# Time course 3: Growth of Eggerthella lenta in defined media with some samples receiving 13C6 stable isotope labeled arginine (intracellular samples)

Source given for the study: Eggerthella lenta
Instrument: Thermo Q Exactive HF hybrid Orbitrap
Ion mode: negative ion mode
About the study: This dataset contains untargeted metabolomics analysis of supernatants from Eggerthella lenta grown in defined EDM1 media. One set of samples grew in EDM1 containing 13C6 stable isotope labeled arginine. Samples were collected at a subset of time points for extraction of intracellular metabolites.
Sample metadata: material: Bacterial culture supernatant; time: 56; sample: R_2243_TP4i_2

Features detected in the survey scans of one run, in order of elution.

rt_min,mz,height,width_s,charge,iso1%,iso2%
8.88,441.0789,1.3e4,4,-,-,-
8.90,320.0189,6.7e4,12,1,15,25
8.90,146.9219,2.7e4,14,-,-,-
8.90,276.0663,1.9e4,6,-,-,-
8.90,119.9076,1.8e4,19,-,-,-
8.90,143.9157,1.6e4,19,-,-,-
8.91,387.1149,3.1e4,4,-,-,-
8.91,231.8687,2.9e4,8,-,-,-
8.91,175.0725,1.4e4,14,-,-,-
8.92,404.1050,3.3e4,4,-,-,-
8.92,174.1281,1.9e4,4,-,-,-
8.92,231.9930,1.6e4,3,-,-,-
8.93,310.0636,8.5e4,11,1,11,-
8.93,160.9356,6.3e4,21,-,-,-
8.93,388.0067,3.1e4,12,-,-,-
8.93,100.9261,2.7e4,22,-,-,-
8.93,378.0509,2.6e4,10,-,-,-
8.93,171.9471,2.5e4,21,-,-,-
8.93,285.9089,2.0e4,17,-,-,-
8.93,100.9153,1.8e4,10,-,-,-
8.93,146.9277,1.6e4,21,-,-,-
8.93,300.0348,1.5e4,8,-,-,-
8.93,379.0252,1.5e4,10,-,-,-
8.93,240.8711,1.5e4,19,-,-,-
8.93,393.9727,1.5e4,11,-,-,-
8.95,163.8975,6.4e4,19,-,-,-
8.95,223.9088,5.2e4,19,-,-,-
8.95,61.9792,3.0e4,5,-,-,-
8.95,116.9056,2.5e4,7,-,-,-
8.95,316.9095,1.6e4,20,-,-,-
8.95,144.8917,1.5e4,8,-,-,-
8.95,327.0539,1.4e4,10,-,-,-
8.95,156.0304,1.4e4,11,-,-,-
8.95,178.9032,1.4e4,10,-,-,-
8.96,167.9973,6.3e4,6,-,-,-
8.96,116.9305,2.0e4,15,-,-,-
8.96,74.0248,1.4e4,22,-,-,-
8.96,94.9807,1.3e4,20,-,-,-
8.97,146.9387,1.8e5,38,-,-,-
8.97,177.9032,7.6e4,18,-,-,-
8.97,273.8912,4.4e4,14,1,24,-
8.97,258.9161,4.1e4,17,-,-,-
8.97,299.9193,3.8e4,19,-,-,-
8.97,140.9862,3.2e4,22,-,-,-
8.97,326.9037,3.0e4,15,-,-,-
8.97,165.8945,2.4e4,11,-,-,-
8.97,362.0354,2.1e4,11,-,-,-
8.97,140.9175,1.8e4,7,-,-,-
8.97,144.9262,1.6e4,11,-,-,-
8.98,136.8917,5.7e4,20,-,-,-
8.98,199.8512,2.5e4,17,-,-,-
8.98,180.9732,2.4e4,15,-,-,-
8.98,128.9596,2.3e4,22,-,-,-
8.98,102.9569,2.3e4,15,-,-,-
8.98,188.9334,2.0e4,22,-,-,-
8.98,80.9749,1.8e4,12,-,-,-
8.98,148.9702,1.8e4,14,-,-,-
8.98,144.9558,1.6e4,5,-,-,-
8.98,136.8631,1.6e4,17,-,-,-
8.98,239.9033,1.5e4,18,-,-,-
8.98,335.8914,1.5e4,10,-,-,-
8.98,455.9943,1.4e4,11,-,-,-
8.98,224.9088,1.3e4,17,-,-,-
8.98,238.9131,1.2e4,19,-,-,-
9.00,99.9259,1.8e5,15,-,-,-
9.00,129.9758,1.1e5,13,-,-,-
9.00,61.9971,3.0e4,5,-,-,-
9.00,116.9513,2.5e4,5,-,-,-
9.00,207.9187,2.3e4,15,-,-,-
9.00,192.9002,1.9e4,17,-,-,-
9.00,100.9518,1.6e4,6,-,-,-
9.00,265.8513,1.4e4,16,-,-,-
9.00,144.9433,1.3e4,22,-,-,-
9.00,236.8875,1.2e4,16,-,-,-
9.01,134.8947,1.9e5,19,-,-,-
9.01,117.9287,1.6e5,20,1,8,4
9.01,119.9470,4.9e4,15,-,-,-
9.01,197.9633,4.3e4,12,-,-,-
9.01,135.8948,2.1e4,18,-,-,-
9.01,180.8997,2.1e4,17,-,-,-
9.01,184.9160,1.9e4,15,-,-,-
9.01,121.9441,1.9e4,16,-,-,-
9.01,229.0121,1.8e4,7,-,-,-
9.01,229.9012,1.7e4,15,-,-,-
9.01,306.0769,1.4e4,3,-,-,-
9.01,162.8392,1.4e4,14,-,-,-
9.01,160.8422,1.4e4,14,-,-,-
9.01,260.9165,1.4e4,14,-,-,-
9.02,214.8799,4.3e4,15,-,-,-
9.02,116.9332,1.3e4,13,-,-,-
9.02,189.9317,1.3e4,17,-,-,-
9.03,132.8679,5.4e4,20,-,-,-
9.03,153.8686,3.0e4,15,-,-,-
9.03,231.8667,2.5e4,4,-,-,-
9.03,116.9049,2.4e4,12,-,-,-
9.03,520.1064,2.2e4,5,-,-,-
9.05,213.8800,1.7e5,17,-,-,-
9.05,248.9221,1.6e5,20,-,-,-
9.05,391.0166,1.1e5,5,1,13,-
9.05,422.9543,9.7e4,5,1,16,-
9.05,101.9338,8.9e4,9,-,-,-
9.05,421.0061,7.1e4,5,-,-,-
9.05,195.9059,4.0e4,17,-,-,-
9.05,408.0066,3.8e4,5,-,-,-
9.05,442.9881,3.7e4,5,-,-,-
9.05,412.9984,3.6e4,5,-,-,-
9.05,386.0246,3.1e4,5,-,-,-
9.05,647.0655,2.2e4,3,-,-,-
9.05,221.9030,2.2e4,19,-,-,-
9.05,249.9223,2.0e4,17,-,-,-
9.05,281.0273,1.9e4,4,-,-,-
9.05,345.0107,1.8e4,4,-,-,-
9.05,490.9416,1.8e4,4,-,-,-
9.05,498.1250,1.7e4,5,-,-,-
9.05,145.0507,1.4e4,15,-,-,-
9.05,246.9275,1.3e4,12,-,-,-
9.05,669.0474,1.3e4,3,-,-,-
9.06,134.8653,3.6e4,18,-,-,-
9.06,222.0443,1.7e4,5,-,-,-
9.07,90.9337,1.8e4,19,-,-,-
9.08,201.9063,4.3e4,16,-,-,-
9.08,293.1762,1.6e4,22,-,-,-
9.08,148.9188,1.3e4,22,-,-,-
9.10,248.9606,2.1e4,16,-,-,-
9.10,115.9259,1.6e4,8,-,-,-
9.11,118.9269,4.4e4,24,-,-,-
9.11,90.9886,4.2e4,6,-,-,-
9.11,115.9447,2.9e4,14,-,-,-
9.11,115.8991,2.4e4,6,-,-,-
9.11,61.9798,2.3e4,5,-,-,-
9.11,116.9528,2.0e4,16,-,-,-
9.11,116.9067,1.7e4,6,-,-,-
9.11,165.0751,1.7e4,19,-,-,-
9.11,113.0086,1.4e4,7,-,-,-
9.11,144.8930,1.3e4,12,-,-,-
9.12,111.0201,1.3e5,5,-,-,-
9.12,61.9975,2.7e4,8,-,-,-
9.12,171.9107,2.6e4,21,-,-,-
9.12,146.9228,2.2e4,5,-,-,-
9.12,207.9313,2.2e4,23,-,-,-
9.12,231.9981,1.9e4,8,-,-,-
9.12,115.9161,1.4e4,4,-,-,-
9.12,267.8483,1.3e4,11,-,-,-
9.14,372.0309,1.5e5,5,1,12,9
9.14,448.0264,7.3e4,5,-,-,-
9.14,449.9742,6.0e4,4,1,19,-
9.14,91.0201,4.9e4,5,-,-,-
9.14,440.0185,3.8e4,3,-,-,-
9.14,470.0083,3.2e4,5,-,-,-
9.14,204.9321,1.7e4,5,-,-,-
9.14,471.9563,1.7e4,4,-,-,-
9.14,491.9905,1.6e4,4,-,-,-
9.14,435.0266,1.5e4,4,-,-,-
9.14,225.8975,1.4e4,18,-,-,-
9.14,184.8898,1.3e4,21,-,-,-
9.15,446.1424,2.7e4,4,-,-,-
9.15,187.8611,1.9e4,14,-,-,-
9.15,231.8702,1.6e4,6,-,-,-
9.15,315.8336,1.2e4,7,-,-,-
9.16,132.0303,8.1e4,4,-,-,-
9.16,181.9473,5.7e4,19,-,-,-
9.16,264.8822,3.3e4,9,-,-,-
9.16,254.9267,2.0e4,6,-,-,-
9.17,161.9137,8.1e4,14,-,-,-
9.17,232.9444,3.8e4,9,-,-,-
9.17,63.9926,1.2e4,20,-,-,-
9.19,296.8202,1.2e5,3,-,-,-
9.19,216.8539,9.0e4,5,-,-,-
9.19,421.0059,7.2e4,5,-,-,-
9.19,179.8922,4.4e4,2,-,-,-
9.19,231.8655,4.0e4,2,-,-,-
9.19,362.8758,3.6e4,22,-,-,-
9.19,198.9179,3.1e4,2,-,-,-
9.20,212.0187,2.0e4,13,-,-,-
9.21,141.0306,1.6e4,23,-,-,-
9.23,392.9051,9.4e4,10,-,-,-
9.23,152.0023,8.5e4,5,-,-,-
9.23,88.0405,5.3e4,10,-,-,-
9.23,79.9668,3.0e4,5,-,-,-
9.23,118.4332,2.1e4,4,-,-,-
9.23,132.9463,2.0e4,10,-,-,-
9.24,158.9254,2.0e5,7,-,-,-
9.24,111.0200,1.8e5,19,-,-,-
9.24,116.0717,1.3e5,22,-,-,-
9.24,73.2314,1.2e5,11,-,-,-
9.24,129.0558,1.1e5,56,-,-,-
9.24,73.2327,8.8e4,11,-,-,-
9.24,80.9634,6.2e4,9,-,-,-
9.24,62.9639,3.9e4,4,-,-,-
9.24,97.7257,3.2e4,9,-,-,-
9.24,490.8815,2.3e4,11,-,-,-
9.25,512.8233,1.8e5,10,-,-,-
9.25,684.8322,1.1e5,9,-,-,-
9.25,212.1315,1.7e4,16,-,-,-
9.26,97.2390,8.2e4,5,-,-,-
9.26,96.7014,7.5e4,8,-,-,-
9.26,195.7150,4.4e4,8,-,-,-
9.26,782.8087,4.2e4,7,-,-,-
9.26,194.1825,4.0e4,10,-,-,-
9.26,172.0979,2.9e4,4,-,-,-
9.26,97.7274,2.3e4,10,-,-,-
9.27,96.9766,1.4e5,3,-,-,-
9.27,610.8007,8.1e4,11,-,-,-
9.27,414.8462,7.9e4,11,-,-,-
9.27,194.9296,5.3e4,4,-,-,-
9.27,194.9669,5.1e4,6,-,-,-
9.27,145.0507,2.6e4,6,-,-,-
9.27,117.0214,2.2e4,16,-,-,-
9.28,130.0510,1.9e5,28,-,-,-
9.28,102.0197,1.4e5,26,-,-,-
9.28,374.8387,3.9e4,8,-,-,-
9.29,179.8845,4.7e4,14,-,-,-
9.29,642.7743,3.0e4,9,-,-,-
9.29,391.9059,2.4e4,8,-,-,-
9.29,117.0424,2.2e4,4,-,-,-
9.29,116.9960,1.9e4,13,-,-,-
9.29,79.9668,1.9e4,5,-,-,-
9.29,128.0087,1.4e4,10,-,-,-
9.30,508.9950,5.2e4,4,-,-,-
9.30,472.8159,2.8e4,10,-,-,-
9.31,128.0620,1.5e4,13,-,-,-
9.32,510.8596,1.9e5,14,-,-,-
9.32,706.8144,5.2e4,13,-,-,-
9.32,392.8492,3.9e4,13,-,-,-
9.32,357.8356,2.6e4,6,-,-,-
9.32,98.9490,2.3e4,10,-,-,-
9.32,496.8636,2.3e4,7,-,-,-
9.32,243.8637,2.0e4,9,-,-,-
9.32,640.7742,2.0e4,6,-,-,-
9.33,608.8371,9.2e4,12,-,-,-
9.33,542.7970,7.4e4,14,-,-,-
9.33,196.8463,4.2e4,10,-,-,-
9.33,276.8521,3.3e4,10,-,-,-
9.33,608.9197,1.7e4,5,-,-,-
9.33,606.9721,1.7e4,4,-,-,-
9.34,198.8934,1.1e5,16,-,-,-
9.34,90.9877,5.3e4,7,-,-,-
9.34,194.9634,3.2e4,5,-,-,-
9.37,294.8718,1.9e5,15,-,-,-
9.37,98.0248,1.0e5,143,-,-,-
9.37,292.8280,5.5e4,3,-,-,-
9.37,387.8465,4.1e4,8,-,-,-
9.37,564.7790,2.3e4,8,-,-,-
9.37,544.7981,2.3e4,8,-,-,-
9.37,292.8774,1.8e4,4,-,-,-
9.37,297.8203,1.7e4,6,-,-,-
9.37,336.8881,1.4e4,5,-,-,-
9.37,662.7556,1.3e4,4,-,-,-
9.37,156.0303,1.2e4,24,-,-,-
9.38,194.9956,1.3e5,5,-,-,-
9.38,212.1318,2.0e4,12,-,-,-
9.38,728.7962,2.0e4,10,-,-,-
9.38,439.8180,1.8e4,8,-,-,-
9.38,773.3574,1.6e4,4,-,-,-
9.39,194.9570,8.6e4,3,-,-,-
9.39,292.8360,4.2e4,3,-,-,-
9.39,532.8419,3.6e4,9,-,-,-
9.39,446.8211,3.1e4,8,-,-,-
9.39,434.8647,2.7e4,6,-,-,-
9.39,238.8980,2.0e4,5,-,-,-
9.39,455.8131,1.8e4,6,-,-,-
9.39,207.0147,1.6e4,11,-,-,-
9.39,141.0016,1.4e4,12,-,-,-
9.39,173.0824,1.3e4,8,-,-,-
9.40,237.8977,1.4e5,7,-,-,-
9.40,296.8203,7.2e4,6,-,-,-
9.40,289.8693,4.8e4,5,-,-,-
9.40,335.8748,4.7e4,7,-,-,-
9.40,630.8190,4.4e4,8,-,-,-
9.40,668.8155,1.6e4,4,-,-,-
9.41,194.9982,9.5e4,5,-,-,-
9.41,91.0000,2.3e4,12,-,-,-
9.41,179.8921,1.4e4,4,-,-,-
9.41,116.0582,1.3e4,10,-,-,-
9.41,186.9651,1.3e4,10,-,-,-
9.42,565.0127,1.6e5,7,-,-,-
9.42,662.9900,5.8e4,2,-,-,-
9.43,799.0357,2.0e4,4,-,-,-
9.43,750.0455,1.3e4,5,-,-,-
9.45,369.0585,1.9e5,6,-,-,-
9.45,543.1706,1.8e5,4,1,14,-
9.45,174.1015,1.6e5,4,-,-,-
9.45,102.0197,1.4e5,15,-,-,-
9.45,252.0392,1.3e5,4,-,-,-
9.45,445.1936,1.3e5,4,1,16,-
9.45,641.1481,1.1e5,4,1,16,-
9.45,156.0779,1.1e5,4,-,-,-
9.45,347.2164,8.7e4,4,-,-,-
9.45,179.1246,6.7e4,4,-,-,-
9.45,219.1100,5.5e4,4,-,-,-
9.45,393.2218,4.8e4,2,-,-,-
9.45,390.8708,3.5e4,12,-,-,-
9.45,272.0656,3.0e4,19,-,-,-
9.45,157.9313,1.4e4,10,-,-,-
9.45,203.9367,1.4e4,8,-,-,-
9.45,701.0569,1.4e4,4,-,-,-
9.45,189.9405,1.3e4,7,-,-,-
9.46,229.9373,1.1e5,10,-,-,-
9.46,739.1252,5.3e4,4,-,-,-
9.46,293.0636,4.7e4,6,-,-,-
9.46,391.0408,4.5e4,9,-,-,-
9.46,241.0920,4.5e4,4,-,-,-
9.46,233.9360,4.3e4,10,-,-,-
9.46,188.9417,3.8e4,10,-,-,-
9.46,282.0225,2.6e4,3,-,-,-
9.46,837.1019,2.2e4,4,-,-,-
9.46,565.1525,2.1e4,3,-,-,-
9.46,118.9268,1.6e4,8,-,-,-
9.46,761.1060,1.4e4,4,-,-,-
9.47,489.0176,3.9e4,8,-,-,-
9.47,186.9340,2.1e4,12,-,-,-
9.47,68.0142,1.3e4,8,-,-,-
9.47,761.0365,1.3e4,4,-,-,-
9.48,89.0245,2.0e5,19,-,-,-
9.48,130.0509,1.6e5,5,-,-,-
9.48,116.0717,1.3e5,11,-,-,-
9.48,782.9490,2.0e4,6,-,-,-
9.48,363.8762,1.4e4,9,-,-,-
9.49,197.8951,1.9e5,4,-,-,-
9.49,178.8843,1.6e5,4,-,-,-
9.49,390.9009,1.4e5,4,-,-,-
9.49,96.9604,1.3e5,3,-,-,-
9.49,237.8978,1.2e5,4,-,-,-
9.49,194.9006,8.1e4,4,-,-,-
9.49,210.9626,6.5e4,10,-,-,-
9.49,294.8718,6.2e4,4,-,-,-
9.49,96.9660,5.7e4,5,-,-,-
9.49,198.8936,5.1e4,4,-,-,-
9.49,194.9380,5.0e4,4,-,-,-
9.49,216.8539,4.8e4,4,1,24,-
9.49,586.9949,4.4e4,7,-,-,-
9.49,161.9137,4.3e4,4,-,-,-
9.49,134.8947,3.5e4,12,-,-,-
9.49,296.8201,3.2e4,4,-,-,-
9.49,684.9721,2.8e4,4,-,-,-
9.49,259.8587,2.4e4,3,-,-,-
9.49,335.8746,2.3e4,3,-,-,-
9.49,259.0225,2.1e4,4,-,-,-
9.49,185.9475,2.0e4,10,-,-,-
9.49,179.8845,1.9e4,3,-,-,-
9.49,289.8693,1.8e4,4,-,-,-
9.49,357.0000,1.7e4,4,-,-,-
9.49,212.0185,1.6e4,23,-,-,-
9.49,128.0376,1.5e4,14,-,-,-
9.49,195.9509,1.5e4,7,-,-,-
9.49,136.8917,1.4e4,4,-,-,-
9.49,173.1484,1.4e4,4,-,-,-
9.49,387.8466,1.3e4,4,-,-,-
9.50,96.9605,1.1e5,7,-,-,-
9.50,510.8599,5.5e4,13,-,-,-
9.50,134.8652,2.0e4,10,-,-,-
9.50,231.9998,1.8e4,4,-,-,-
9.50,179.8922,1.6e4,4,-,-,-
9.50,608.8367,1.4e4,4,-,-,-
9.50,136.8630,1.2e4,7,-,-,-
9.52,248.9220,3.6e4,7,-,-,-
9.52,303.1312,2.7e4,3,-,-,-
9.53,233.9301,5.6e4,9,-,-,-
9.53,444.8201,5.5e4,24,-,-,-
9.54,564.7790,2.2e4,25,-,-,-
9.54,243.0753,1.6e4,3,-,-,-
9.56,118.9268,3.1e4,7,-,-,-
9.56,137.0357,1.9e4,9,-,-,-
9.56,327.0331,1.6e4,4,-,-,-
9.57,130.0510,1.7e5,10,-,-,-
9.57,198.9179,5.8e4,14,-,-,-
9.57,91.0193,5.6e4,10,-,-,-
9.57,132.0303,5.0e4,9,-,-,-
9.57,254.9135,2.4e4,6,-,-,-
9.57,316.0218,1.9e4,4,-,-,-
9.57,117.0423,1.7e4,35,-,-,-
9.57,155.0593,1.6e4,4,-,-,-
9.57,132.9234,1.4e4,8,-,-,-
9.57,620.9679,1.2e4,8,-,-,-
9.58,118.0510,2.0e5,4,-,-,-
9.58,174.0885,1.8e5,5,1,6,-
9.58,96.9876,1.6e5,4,-,-,-
9.58,229.0596,1.5e5,5,-,-,-
9.58,132.0798,8.3e4,3,-,-,-
9.58,277.0130,8.2e4,5,-,-,-
9.58,231.0080,6.5e4,4,-,-,-
9.58,328.9846,5.7e4,7,-,-,-
9.58,365.0978,4.9e4,6,-,-,-
9.58,227.0708,4.4e4,3,-,-,-
9.58,380.9562,4.3e4,7,-,-,-
9.58,417.0696,4.3e4,8,-,-,-
9.58,132.0666,4.2e4,5,-,-,-
9.58,404.1009,3.9e4,4,-,-,-
9.58,174.9470,3.5e4,4,-,-,-
9.58,363.0978,2.9e4,4,-,-,-
9.58,187.0181,2.8e4,4,-,-,-
9.58,367.0933,2.3e4,4,-,-,-
9.58,216.0604,1.7e4,4,-,-,-
9.58,78.9580,1.5e4,10,-,-,-
9.58,128.0619,1.5e4,19,-,-,-
9.58,180.9310,1.3e4,12,-,-,-
9.59,132.9463,4.3e4,13,-,-,-
9.59,214.0053,2.7e4,5,-,-,-
9.59,177.0882,1.8e4,3,-,-,-
9.59,419.0647,1.7e4,6,-,-,-
